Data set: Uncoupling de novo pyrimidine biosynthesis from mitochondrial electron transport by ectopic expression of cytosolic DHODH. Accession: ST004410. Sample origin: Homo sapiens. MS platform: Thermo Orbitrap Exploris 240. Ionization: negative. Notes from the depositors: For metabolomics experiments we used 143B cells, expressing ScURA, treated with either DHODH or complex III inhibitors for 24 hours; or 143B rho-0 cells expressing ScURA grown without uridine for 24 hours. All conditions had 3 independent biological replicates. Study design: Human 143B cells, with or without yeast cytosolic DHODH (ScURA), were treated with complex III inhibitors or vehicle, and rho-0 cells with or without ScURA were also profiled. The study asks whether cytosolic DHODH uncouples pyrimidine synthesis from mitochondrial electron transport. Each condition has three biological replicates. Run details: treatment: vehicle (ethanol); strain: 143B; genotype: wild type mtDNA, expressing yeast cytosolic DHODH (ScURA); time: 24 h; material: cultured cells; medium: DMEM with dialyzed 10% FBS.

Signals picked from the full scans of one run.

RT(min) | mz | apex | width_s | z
13.88 | 746.813 | 4.1e5 | 31 | -
13.88 | 735.820 | 2.4e5 | 28 | -
13.88 | 470.879 | 1.6e5 | 9 | -
13.89 | 281.249 | 2.3e5 | 49 | -
13.92 | 350.912 | 1.8e5 | 7 | -
13.92 | 131.071 | 1.3e5 | 10 | -
13.94 | 61.000 | 5.5e5 | 4 | -
13.96 | 61.988 | 1.2e6 | 59 | -
13.96 | 78.959 | 4.0e5 | 25 | -
13.96 | 89.043 | 1.7e5 | 28 | -
13.96 | 249.885 | 1.5e5 | 6 | -
13.97 | 103.999 | 1.6e5 | 7 | -
13.97 | 416.853 | 1.3e5 | 13 | -
13.99 | 768.794 | 2.6e5 | 23 | -
13.99 | 87.045 | 2.0e5 | 14 | -
13.99 | 255.237 | 1.9e5 | 20 | -
13.99 | 352.924 | 1.7e5 | 7 | -
13.99 | 648.823 | 1.4e5 | 5 | -
14.00 | 94.991 | 2.5e5 | 85 | -
14.00 | 636.848 | 2.1e5 | 24 | -
14.00 | 143.071 | 1.8e5 | 11 | -
14.05 | 294.916 | 1.8e5 | 39 | -
14.05 | 812.812 | 1.6e5 | 7 | -
14.06 | 394.884 | 9.8e5 | 26 | -
14.06 | 60.987 | 5.2e5 | 15 | -
14.06 | 61.006 | 1.6e5 | 7 | -
14.08 | 257.240 | 2.5e5 | 7 | -
14.08 | 129.056 | 2.2e5 | 43 | -
14.08 | 184.961 | 1.6e5 | 21 | -
14.11 | 96.960 | 1.5e5 | 8 | -
14.11 | 128.035 | 1.4e5 | 12 | -
14.11 | 185.155 | 1.1e5 | 10 | -
14.13 | 570.848 | 7.9e5 | 29 | -
14.13 | 87.009 | 2.7e5 | 29 | -
14.13 | 790.776 | 1.5e5 | 9 | -
14.17 | 592.831 | 6.3e5 | 17 | -
14.17 | 614.813 | 4.8e5 | 9 | -
14.17 | 61.006 | 2.5e5 | 38 | -
14.17 | 241.217 | 1.1e5 | 10 | -
14.19 | 416.866 | 1.1e6 | 8 | -
14.19 | 438.848 | 8.0e5 | 7 | -
14.19 | 60.987 | 6.6e5 | 8 | -
14.19 | 636.795 | 3.4e5 | 9 | -
14.19 | 185.118 | 1.6e5 | 9 | -
14.20 | 460.830 | 3.4e5 | 5 | -
14.20 | 544.812 | 2.9e5 | 4 | -
14.20 | 566.795 | 2.7e5 | 5 | -
14.20 | 680.757 | 2.3e5 | 6 | -
14.20 | 297.244 | 1.5e5 | 6 | -
14.22 | 61.000 | 4.9e5 | 8 | -
14.22 | 478.840 | 4.6e5 | 6 | -
14.22 | 346.866 | 3.8e5 | 6 | -
14.22 | 324.885 | 3.5e5 | 6 | -
14.24 | 419.845 | 5.5e5 | 5 | -
14.24 | 472.827 | 5.3e5 | 5 | -
14.24 | 452.831 | 5.1e5 | 5 | -
14.24 | 366.862 | 3.2e5 | 5 | -
14.24 | 531.795 | 2.3e5 | 5 | -
14.25 | 373.867 | 1.1e6 | 6 | -
14.25 | 558.795 | 7.8e5 | 7 | -
14.25 | 399.848 | 4.2e5 | 7 | -
14.25 | 578.791 | 3.6e5 | 4 | -
14.25 | 206.950 | 3.4e5 | 4 | -
14.25 | 185.082 | 9.7e4 | 7 | -
14.27 | 140.978 | 1.5e6 | 4 | -
14.27 | 194.906 | 1.4e6 | 3 | -
14.27 | 393.863 | 1.1e6 | 7 | -
14.27 | 479.831 | 9.4e5 | 7 | -
14.27 | 446.845 | 8.9e5 | 8 | -
14.27 | 585.796 | 7.9e5 | 7 | -
14.27 | 525.809 | 6.9e5 | 5 | -
14.27 | 116.929 | 6.4e5 | 6 | -
14.27 | 664.760 | 5.5e5 | 6 | -
14.27 | 611.777 | 2.5e5 | 5 | -
14.27 | 87.045 | 2.0e5 | 9 | -
14.28 | 638.779 | 7.3e5 | 7 | -
14.28 | 658.775 | 6.0e5 | 5 | -
14.28 | 499.828 | 6.0e5 | 8 | -
14.28 | 711.756 | 5.4e5 | 5 | -
14.28 | 505.813 | 3.6e5 | 7 | -
14.30 | 166.957 | 1.4e6 | 5 | -
14.30 | 744.743 | 5.6e5 | 7 | -
14.30 | 771.403 | 3.7e5 | 5 | -
14.30 | 850.706 | 3.7e5 | 6 | -
14.30 | 784.735 | 3.4e5 | 4 | -
14.30 | 94.991 | 2.2e5 | 15 | -
14.31 | 870.703 | 3.2e5 | 5 | -
14.31 | 820.056 | 3.0e5 | 7 | -
14.31 | 753.403 | 2.4e5 | 5 | -
14.33 | 226.863 | 4.9e5 | 12 | -
14.33 | 806.725 | 4.7e5 | 8 | -
14.33 | 532.813 | 3.1e5 | 14 | -
14.33 | 117.019 | 2.6e5 | 7 | -
14.33 | 627.787 | 1.8e5 | 6 | -
14.33 | 60.969 | 1.5e5 | 5 | -
14.34 | 236.931 | 1.1e6 | 32 | -
14.34 | 60.991 | 5.5e5 | 7 | -
14.34 | 855.377 | 3.3e5 | 6 | -
14.36 | 96.970 | 6.8e5 | 14 | -
14.36 | 736.082 | 4.3e5 | 11 | -
